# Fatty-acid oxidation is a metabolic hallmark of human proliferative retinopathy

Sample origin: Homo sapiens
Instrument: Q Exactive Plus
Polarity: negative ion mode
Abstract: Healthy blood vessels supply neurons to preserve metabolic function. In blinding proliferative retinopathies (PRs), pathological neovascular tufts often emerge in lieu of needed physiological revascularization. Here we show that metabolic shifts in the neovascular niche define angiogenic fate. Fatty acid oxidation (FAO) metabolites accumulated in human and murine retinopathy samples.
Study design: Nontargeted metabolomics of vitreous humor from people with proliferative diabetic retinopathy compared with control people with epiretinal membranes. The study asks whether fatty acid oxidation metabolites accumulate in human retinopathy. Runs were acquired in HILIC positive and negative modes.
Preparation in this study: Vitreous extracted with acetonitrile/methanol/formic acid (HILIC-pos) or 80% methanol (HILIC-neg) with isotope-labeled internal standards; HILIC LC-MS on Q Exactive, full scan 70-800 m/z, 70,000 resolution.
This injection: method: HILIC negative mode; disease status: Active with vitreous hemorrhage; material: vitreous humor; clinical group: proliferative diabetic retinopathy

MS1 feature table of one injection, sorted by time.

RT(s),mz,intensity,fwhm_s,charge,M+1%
202,141.036,2.7e5,4,-,-
202,286.105,2.1e5,2,-,-
202,144.024,2.1e5,11,-,-
202,140.996,2.1e5,3,-,-
202,471.034,4.2e5,18,-,-
202,731.037,2.7e5,8,-,-
202,328.985,2.1e5,2,-,-
202,467.011,1.8e5,4,-,-
202,86.000,1.4e5,3,-,-
202,506.302,1.4e5,6,-,-
202,197.043,1.3e6,5,1,17
202,715.042,1.1e6,20,-,-
202,441.034,5.8e5,25,-,-
202,619.023,2.8e5,16,-,-
202,701.027,2.2e5,4,-,-
202,361.050,1.9e5,2,-,-
203,634.042,6.6e5,17,-,-
203,410.988,3.9e5,22,-,-
203,739.003,2.0e5,3,-,-
203,599.381,1.6e5,8,-,-
203,82.954,3.2e5,1,-,-
203,209.004,9.0e5,53,-,-
203,359.032,8.1e5,30,-,-
203,307.028,7.4e5,39,-,-
203,656.999,3.1e5,13,-,-
203,567.028,3.0e5,8,-,-
203,343.119,2.2e5,3,-,-
203,439.308,1.8e5,2,-,-
203,253.021,1.7e5,2,-,-
203,643.365,1.6e5,2,-,-
203,203.002,1.5e5,2,-,-
203,390.034,1.4e5,2,-,-
203,509.022,1.4e6,27,-,-
203,552.035,9.9e5,20,1,27
203,673.030,3.5e5,13,-,-
203,171.028,2.5e5,2,-,-
203,635.360,1.7e5,2,-,-
203,592.029,1.6e5,2,-,-
203,171.103,1.5e5,2,-,-
204,178.087,2.6e5,2,-,-
204,223.031,2.2e5,3,-,-
204,242.176,1.9e5,2,-,-
204,82.954,5.3e5,3,-,-
204,188.002,7.2e5,4,-,-
204,264.016,2.1e5,4,-,-
204,374.015,1.6e5,1,-,-
204,495.007,1.6e5,4,-,-
204,159.066,1.5e5,6,-,-
205,331.000,2.3e5,2,-,-
205,84.951,2.1e5,1,-,-
205,508.318,2.0e5,1,-,-
205,605.042,2.2e5,3,-,-
206,195.051,2.7e5,3,-,-
206,214.079,2.7e5,3,-,-
206,510.025,2.2e5,7,-,-
206,485.024,1.4e5,2,-,-
206,389.031,5.5e5,26,-,-
206,305.005,2.7e5,25,-,-
206,223.009,2.3e5,2,-,-
206,171.139,2.0e5,5,-,-
206,141.071,4.0e5,36,-,-
206,128.005,2.6e5,9,-,-
206,249.976,1.7e5,8,-,-
206,263.107,1.6e5,2,-,-
206,420.098,1.5e5,2,-,-
206,432.265,1.5e5,3,-,-
207,256.092,5.0e5,5,-,-
207,617.349,2.2e5,2,-,-
207,166.018,1.2e6,4,-,-
207,141.028,4.7e5,8,-,-
207,121.030,1.6e5,2,-,-
207,254.961,1.4e5,11,-,-
207,118.051,1.1e6,2,-,-
207,131.083,6.8e5,4,-,-
207,101.024,2.2e5,2,-,-
207,138.020,1.3e5,2,-,-
208,174.089,6.8e5,6,-,-
208,414.255,2.6e5,1,-,-
208,201.026,2.4e5,4,-,-
208,338.095,2.1e5,3,-,-
208,285.047,1.6e5,3,-,-
208,177.047,2.7e5,1,-,-
208,141.031,2.0e5,6,-,-
208,605.042,1.6e5,1,-,-
208,235.017,1.5e5,1,-,-
209,128.035,7.1e5,2,-,-
209,391.238,1.3e5,3,-,-
209,260.023,2.5e5,2,-,-
209,214.082,3.3e5,3,-,-
209,231.016,2.8e5,7,-,-
210,477.120,5.3e5,4,-,-
210,101.072,2.6e5,5,-,-
210,228.062,2.4e5,5,-,-
210,659.065,2.3e5,2,-,-
210,295.053,2.2e5,3,-,-
210,414.057,1.6e5,2,-,-
210,459.312,1.4e5,6,-,-
210,555.079,1.3e6,7,-,-
210,392.075,5.7e5,5,-,-
210,559.124,3.9e5,3,-,-
